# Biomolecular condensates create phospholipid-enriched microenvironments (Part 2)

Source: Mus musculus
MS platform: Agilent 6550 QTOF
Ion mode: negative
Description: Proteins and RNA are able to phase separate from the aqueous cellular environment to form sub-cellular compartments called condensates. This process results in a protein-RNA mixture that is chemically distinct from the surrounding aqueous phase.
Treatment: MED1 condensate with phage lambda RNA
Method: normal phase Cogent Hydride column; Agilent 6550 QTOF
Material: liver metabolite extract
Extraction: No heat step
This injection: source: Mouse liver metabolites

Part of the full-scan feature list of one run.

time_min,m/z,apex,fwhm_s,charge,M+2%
2.58,342.001,8.2e4,201,-,-
2.60,340.001,9.8e4,193,-,-
2.63,154.965,9.4e4,19,-,-
2.65,59.013,6.0e5,41,-,-
2.65,370.869,6.9e4,12,1,-
2.65,246.941,6.6e4,16,-,-
2.67,232.926,2.6e6,15,-,-
2.67,292.892,8.4e5,14,-,-
2.67,310.903,4.7e5,16,-,-
2.67,292.946,3.8e5,16,1,13
2.67,233.925,3.7e5,17,-,-
2.67,234.923,2.7e5,17,-,-
2.67,293.892,1.7e5,15,-,-
2.67,294.890,1.3e5,16,-,-
2.67,311.902,1.0e5,16,-,-
2.67,283.264,9.3e4,18,1,-
2.67,312.901,7.9e4,16,-,-
2.67,154.948,7.4e4,18,-,-
2.67,332.175,4.7e4,20,2,-
2.68,145.039,1.3e6,15,1,-
2.68,172.958,3.4e5,17,1,12
2.68,123.044,2.1e5,19,-,-
2.68,210.975,5.8e4,9,-,-
2.70,145.540,1.3e5,19,-,-
2.72,190.966,6.5e4,18,-,-
2.78,139.986,6.0e4,17,-,-
2.80,115.004,1.7e5,18,-,-
2.81,175.026,1.2e7,18,1,1
2.81,351.052,2.1e5,45,1,-
2.81,87.009,1.5e5,19,-,-
2.85,274.951,2.5e5,18,1,6
2.87,256.940,8.1e4,17,-,-
2.87,359.043,7.2e4,16,-,-
2.88,189.058,5.2e4,16,-,-
2.90,168.990,4.6e4,242,-,-
2.95,272.046,8.6e4,18,-,-
2.96,273.043,1.8e5,16,1,-
2.98,279.001,4.9e4,19,-,-
3.00,89.025,1.0e7,27,1,1
3.00,43.018,2.2e5,28,-,-
3.03,187.042,1.0e5,16,-,-
3.06,270.978,1.1e5,19,-,-
3.08,194.906,2.7e5,62,-,-
3.08,211.002,6.8e4,18,-,-
3.10,288.987,1.1e5,18,1,-
3.11,195.906,4.8e4,60,-,-
3.16,369.061,8.1e4,55,-,-
3.25,144.996,1.1e5,112,-,-
3.26,264.041,2.5e5,15,1,-
3.26,317.051,6.7e4,18,-,-
3.26,290.019,4.8e4,38,-,-
3.41,165.040,1.3e5,16,-,-
3.44,402.082,1.5e5,14,-,-
3.46,109.992,1.6e5,15,-,-
3.46,233.925,1.1e5,36,-,-
3.48,232.925,6.2e5,37,-,-
3.48,234.923,8.4e4,36,-,-
3.51,292.892,2.1e5,38,-,-
3.53,283.069,1.4e5,21,-,-
3.53,293.892,4.5e4,36,-,-
3.62,459.112,1.2e5,26,1,-
3.62,135.031,1.1e5,42,-,-
3.62,335.049,6.3e4,23,-,-
3.64,167.022,5.3e5,34,1,-
3.67,303.035,5.8e4,12,-,-
3.76,535.154,1.1e5,17,1,-
3.81,241.012,1.2e5,18,-,-
3.86,267.074,9.8e5,26,1,-
3.86,144.067,7.8e4,20,-,-
3.92,103.040,8.1e4,24,-,-
3.97,269.088,1.3e5,23,-,-
3.99,283.104,5.6e4,18,-,-
4.02,179.057,6.5e5,44,-,-
4.02,71.014,5.4e4,39,-,-
4.02,148.992,5.0e4,66,-,-
4.04,215.034,1.7e6,32,1,31
4.04,242.052,7.3e4,27,-,-
4.04,101.024,5.9e4,42,-,-
4.06,298.991,1.9e5,58,1,-
4.06,61.988,1.8e5,37,-,-
4.06,280.981,1.4e5,57,-,-
4.06,358.957,6.7e4,31,-,-
4.06,143.035,6.7e4,47,-,-
4.06,221.012,5.1e4,71,-,-
4.07,278.982,3.8e5,36,-,-
4.07,329.039,2.4e5,58,1,-
4.09,235.070,1.6e5,42,2,-
4.09,359.120,1.5e5,40,-,-
4.09,119.035,9.5e4,45,-,-
4.09,367.106,7.5e4,26,-,-
4.09,180.060,5.6e4,38,-,-
4.11,113.025,1.8e5,42,-,-
4.11,161.046,9.7e4,41,-,-
4.11,152.997,5.9e4,21,-,-
4.11,289.282,5.2e4,33,-,-
4.11,317.002,5.2e4,70,-,-
4.12,313.065,1.0e5,66,-,-
4.14,279.984,6.4e4,37,-,-
4.40,195.052,1.6e6,29,1,-
4.70,117.929,7.4e4,198,-,-
4.72,116.929,5.8e5,198,-,-
4.73,135.030,8.3e4,28,-,-
4.77,391.009,8.3e5,183,1,-
4.77,118.991,4.5e4,123,-,-
4.77,289.281,4.5e4,11,-,-
4.88,94.994,1.0e5,76,-,-
4.88,621.129,8.4e4,54,-,-
4.88,389.014,4.8e4,200,-,-
4.90,194.906,1.8e5,66,-,-
4.90,233.925,9.2e4,56,-,-
4.90,310.902,7.6e4,39,-,-
4.93,292.892,1.5e5,37,-,-
4.93,292.946,9.0e4,54,-,-
4.98,232.925,5.3e5,55,-,-
5.01,234.923,6.9e4,58,-,-
5.18,125.001,1.8e5,17,-,-
5.23,286.061,7.7e6,15,1,5
5.23,166.019,8.2e5,16,-,-
5.23,573.128,2.0e5,14,1,14
5.25,578.152,1.2e6,16,1,9
5.35,130.945,1.1e5,136,-,-
5.35,158.106,5.1e4,69,-,-
5.38,145.039,1.7e6,64,1,-
5.38,145.540,1.7e5,72,-,-
5.39,123.044,2.7e5,72,-,-
5.41,100.934,7.3e4,135,-,-
5.41,187.073,4.7e4,119,-,-
5.46,115.921,1.7e5,144,-,-
5.48,289.278,5.7e4,20,-,-
5.68,132.924,4.8e4,144,-,-
5.74,621.130,9.1e4,74,-,-
5.84,289.284,5.6e4,8,-,-
6.11,170.991,5.5e4,74,-,-
6.12,306.041,5.8e4,34,-,-
6.26,289.278,6.3e4,17,-,-
6.54,152.987,2.9e5,9,-,-
6.55,138.985,9.0e4,40,-,-
6.65,124.008,1.1e6,12,1,5
6.65,416.099,7.0e5,17,1,7
6.65,791.142,1.1e5,14,1,-
6.65,916.156,9.2e4,12,-,-
6.65,249.022,8.7e4,8,-,-
6.65,666.127,6.1e4,16,-,-
6.67,1041.170,5.1e4,9,-,-
6.87,152.987,1.5e5,16,-,-
6.93,289.286,7.0e4,8,-,-
7.08,245.044,1.5e5,10,-,-
7.10,537.134,3.1e5,10,1,-
7.10,135.030,7.8e4,17,-,-
7.12,305.045,8.2e4,27,-,-
7.13,289.286,7.1e4,11,-,-
7.21,112.938,1.1e5,37,-,-
7.21,405.028,6.0e4,54,-,-
7.45,286.061,9.3e4,27,-,-
7.45,578.151,8.1e4,27,-,-
7.55,335.048,8.5e5,9,1,-
7.55,315.042,3.3e5,12,1,-
7.56,161.021,5.9e5,10,1,-
7.56,117.031,8.2e4,10,-,-
7.56,73.040,6.5e4,9,-,-
7.78,247.094,1.6e5,299,-,-
7.79,291.086,2.4e7,364,1,4
7.81,273.073,1.3e5,322,-,-
8.06,606.075,4.2e5,21,1,-
8.17,333.040,5.9e4,22,-,-
8.21,164.072,1.3e5,7,-,-
8.21,621.130,1.1e5,117,1,-
8.21,302.534,5.7e4,23,-,-
8.22,565.048,3.5e5,27,1,-
8.26,625.148,5.4e4,6,-,-
8.27,333.056,1.8e5,6,-,-
8.32,180.067,1.1e5,9,-,-
8.39,351.051,2.3e5,42,-,-
8.41,572.080,3.8e5,15,1,-
8.41,145.039,2.4e5,65,-,-
8.41,560.140,6.1e4,6,-,-
8.46,160.026,1.3e6,8,1,-
8.46,116.036,8.2e4,8,-,-
8.47,123.044,5.0e4,51,-,-
8.49,174.041,4.0e5,10,1,-
8.52,348.088,6.2e5,7,1,6
8.52,369.061,1.6e5,64,-,-
8.54,190.036,4.6e4,5,-,-
8.55,171.067,1.9e5,11,-,-
8.57,664.118,2.1e5,19,1,-
8.61,133.015,3.9e6,7,1,1
8.61,130.088,3.7e5,7,-,-
8.61,115.004,1.9e5,7,-,-
8.62,236.989,1.1e5,9,-,-
8.62,605.156,5.7e4,117,-,-
8.65,225.008,5.1e4,6,-,-
8.69,147.030,6.0e5,7,1,-
8.69,88.988,1.6e5,16,-,-
8.69,129.019,7.2e4,7,-,-
8.69,325.035,4.6e4,7,-,-
8.70,288.951,5.0e4,13,-,-
8.75,194.906,1.7e5,87,-,-
8.79,117.020,1.6e6,10,1,-
8.79,73.029,8.1e4,11,-,-
8.80,272.089,4.4e5,12,-,-
8.80,273.084,7.2e4,6,-,-
8.82,130.088,2.1e5,8,-,-
8.84,190.037,1.6e6,11,1,-
8.84,172.026,6.4e4,11,-,-
8.85,176.057,3.2e5,10,1,-
8.90,329.039,1.0e5,41,-,-
8.90,231.063,9.6e4,7,-,-
8.90,547.819,5.3e4,8,2,-
8.94,468.130,8.5e4,6,-,-
8.94,273.074,6.4e4,12,-,-
8.95,343.995,1.7e5,23,-,-
8.95,535.819,4.8e4,8,2,-
8.97,313.065,4.8e4,42,-,-
8.98,307.115,6.5e4,7,-,-
9.02,354.059,6.7e4,8,-,-
9.08,558.065,3.1e5,25,1,5
9.08,340.045,1.4e5,16,1,-
9.10,262.069,1.1e7,14,1,2
9.10,218.079,5.3e5,14,1,-
9.10,361.995,2.2e5,12,1,7
9.10,322.035,1.4e5,15,-,-
9.10,187.073,1.0e5,15,-,-
9.10,525.143,5.6e4,9,-,-
9.12,360.036,2.6e6,13,1,7
9.12,438.013,8.1e4,14,1,16
9.12,420.003,6.6e4,14,1,-
9.12,816.575,5.0e4,9,1,-
9.15,188.057,1.5e6,7,1,-
9.15,286.024,5.9e4,8,-,-
9.17,629.135,1.1e5,12,1,-
9.25,389.052,1.3e6,31,1,7
9.25,132.031,3.8e5,11,1,-
9.25,330.075,6.4e4,7,-,-
9.27,203.068,5.5e4,10,-,-
9.28,116.072,2.6e5,8,1,-
9.28,115.921,1.8e5,133,-,-
9.28,130.945,1.0e5,132,-,-
9.28,100.934,6.8e4,133,-,-
9.30,376.103,1.3e5,6,1,-
9.30,131.035,5.8e4,7,-,-
9.30,258.039,5.7e4,7,-,-
9.33,270.926,5.6e4,31,-,-
9.35,249.056,5.7e4,4,-,-
9.37,352.997,3.9e5,10,1,58
9.37,356.994,1.5e5,10,1,13
9.37,98.957,1.1e5,37,-,-
9.38,96.960,2.6e6,38,-,-
9.40,468.130,3.8e5,11,1,7
9.41,174.938,2.3e6,32,-,-
9.41,176.935,1.8e5,34,-,-
9.43,816.139,8.9e4,8,1,54
9.45,252.915,2.3e5,31,-,-
9.46,175.938,1.3e5,35,-,-
9.46,350.999,9.9e4,17,-,-
9.46,695.014,8.8e4,11,1,86
9.48,347.004,1.6e6,16,1,37
9.48,172.999,2.3e5,16,2,-
9.48,639.093,1.3e5,12,1,44
9.48,173.997,1.0e5,16,2,-
9.55,384.960,5.8e4,17,-,-
9.56,155.002,2.5e5,132,-,-
9.56,172.958,2.3e5,59,-,-
9.56,343.996,2.3e5,24,1,-
9.56,186.974,4.6e4,56,-,-
9.58,558.924,6.2e4,12,1,57
9.60,335.048,5.4e5,27,1,-
9.60,292.892,3.8e5,34,-,-
9.60,310.903,2.6e5,15,-,-
9.60,246.941,1.5e5,53,-,-
9.60,233.925,1.2e5,53,-,-
9.60,293.892,8.1e4,16,-,-
9.60,336.899,7.1e4,11,1,16
9.61,315.042,8.2e5,25,1,2
9.61,232.925,7.3e5,53,-,-
9.61,340.001,3.1e5,20,1,12
9.61,292.946,1.5e5,52,1,13
9.61,116.928,1.5e5,66,-,-
9.61,234.923,1.0e5,54,-,-
9.61,351.050,1.0e5,31,1,-
9.61,370.869,7.7e4,11,1,25
9.61,294.890,6.2e4,16,-,-
9.61,311.902,5.7e4,15,-,-
9.61,312.900,4.9e4,15,-,-
9.63,59.014,1.9e6,149,-,-
9.63,118.051,2.0e5,7,-,-
9.63,292.022,1.2e5,4,-,-
9.63,175.025,9.5e4,5,-,-
9.66,132.924,5.6e4,131,-,-
9.68,351.999,5.5e4,12,-,-
9.70,403.067,3.9e5,5,1,-
9.71,405.025,2.2e5,8,-,-
9.71,289.116,2.0e5,10,1,-
9.71,654.087,7.6e4,17,1,48
9.73,305.101,1.7e7,14,-,-
9.73,273.074,2.1e5,15,1,-
9.73,383.077,1.5e5,13,1,-
9.73,611.205,7.0e4,7,-,-
9.73,365.065,4.9e4,13,-,-
9.78,613.160,2.1e5,8,1,15
9.79,306.079,1.1e7,8,1,4
9.79,272.089,1.1e5,9,-,-
9.79,320.108,7.5e4,10,-,-
9.81,406.007,8.5e4,7,1,-
9.81,152.535,4.9e4,10,-,-
9.83,404.045,9.4e4,13,-,-
9.86,261.074,1.9e6,12,-,-
9.88,191.021,2.0e6,8,1,1
9.88,335.048,2.0e5,14,1,-
9.88,292.892,1.5e5,12,-,-
9.88,310.902,9.8e4,12,-,-
9.88,111.009,9.5e4,8,-,-
9.89,96.960,3.8e5,14,-,-
9.89,174.938,3.2e5,14,-,-
9.89,344.000,1.0e5,13,1,-
9.93,146.046,9.6e5,7,1,-
9.93,128.035,5.3e4,8,-,-
9.96,389.052,3.5e5,8,1,-
9.96,289.068,5.4e4,7,-,-
9.98,351.050,2.3e5,10,1,-
9.98,391.010,2.1e5,10,1,-
9.98,145.039,1.6e5,10,-,-
9.98,369.061,1.6e5,10,1,-
9.98,333.040,7.0e4,10,-,-
9.98,357.089,5.7e4,8,-,-
10.04,388.067,2.8e5,12,-,-
10.06,619.162,4.6e4,8,-,-
10.08,290.101,2.0e7,12,-,-
10.08,581.206,3.2e5,7,1,-
10.08,390.026,2.9e5,11,-,-
10.08,368.077,1.3e5,13,-,-
10.09,246.110,1.2e5,10,-,-
10.09,350.066,6.2e4,12,-,-
10.13,338.067,7.8e4,8,-,-
10.14,634.127,4.9e4,5,-,-
10.14,288.122,4.5e4,6,-,-
10.16,215.068,5.3e5,7,1,-
10.16,88.040,4.6e5,8,-,-
10.18,343.021,1.3e5,6,-,-
10.18,635.112,1.2e5,9,-,-
10.19,344.006,4.3e5,7,1,-
10.23,307.079,2.7e5,6,1,-
10.23,351.050,2.3e5,12,1,-
10.23,369.061,1.6e5,13,-,-
10.23,176.942,4.9e4,5,-,-
10.24,389.051,2.9e5,10,1,32
10.24,636.098,1.5e5,8,1,-
10.24,333.040,7.8e4,13,-,-
10.24,433.012,5.3e4,5,-,-
10.26,391.010,3.0e5,10,1,9
10.28,621.130,4.6e4,7,-,-
10.41,605.145,7.1e5,6,1,20
10.41,313.054,4.7e5,5,1,19
10.44,145.061,8.5e4,11,-,-
10.56,954.193,2.0e5,9,1,-
10.56,662.102,1.1e5,8,-,-
10.56,540.054,7.5e4,8,-,-
10.57,615.120,2.3e5,10,1,-
10.57,323.029,1.1e5,10,-,-
10.57,191.020,4.7e4,12,-,-
10.61,391.009,2.6e5,14,1,-
10.61,333.040,6.5e4,17,-,-
10.61,262.069,6.4e4,11,-,-
10.61,232.925,5.1e4,6,-,-
10.62,369.061,1.3e5,14,-,-
10.62,115.921,8.1e4,13,-,-
10.62,130.944,4.9e4,11,-,-
10.64,172.958,6.0e4,13,-,-
10.64,123.044,5.8e4,35,-,-
10.87,291.087,2.5e7,103,-,-
10.87,164.012,4.9e4,11,-,-
10.97,203.104,4.5e4,31,-,-
11.04,292.088,8.1e6,76,1,2
11.04,247.094,2.8e5,75,-,-
11.05,145.039,2.9e5,14,-,-
11.05,123.044,6.9e4,15,-,-
11.09,913.212,3.3e5,6,1,-
11.10,621.122,2.5e5,8,1,-
11.10,164.012,7.1e4,8,-,-
11.12,329.031,1.6e5,14,-,-
11.12,855.206,7.6e4,6,-,-
11.15,215.068,4.0e5,8,1,-
11.15,233.079,3.7e5,8,-,-
11.17,333.040,8.9e4,26,-,-
11.19,463.098,5.7e5,9,1,-
11.19,171.007,1.6e5,8,-,-
11.20,487.043,1.5e5,9,-,-
11.20,581.124,5.4e4,11,-,-
11.22,459.066,6.9e4,9,-,-
11.27,346.056,2.7e5,9,1,-
11.28,638.147,4.2e5,9,1,-
11.32,291.152,1.8e6,24,-,-
11.37,369.061,1.0e5,23,-,-
11.40,391.009,1.8e5,28,1,-
11.40,351.051,1.5e5,24,1,-
11.42,551.113,1.8e5,11,1,-
11.42,115.921,7.1e4,27,-,-
11.45,259.023,8.4e4,11,-,-
11.53,305.070,1.2e5,9,2,-
11.55,611.145,3.6e5,10,1,13
11.58,248.974,3.5e5,276,-,-
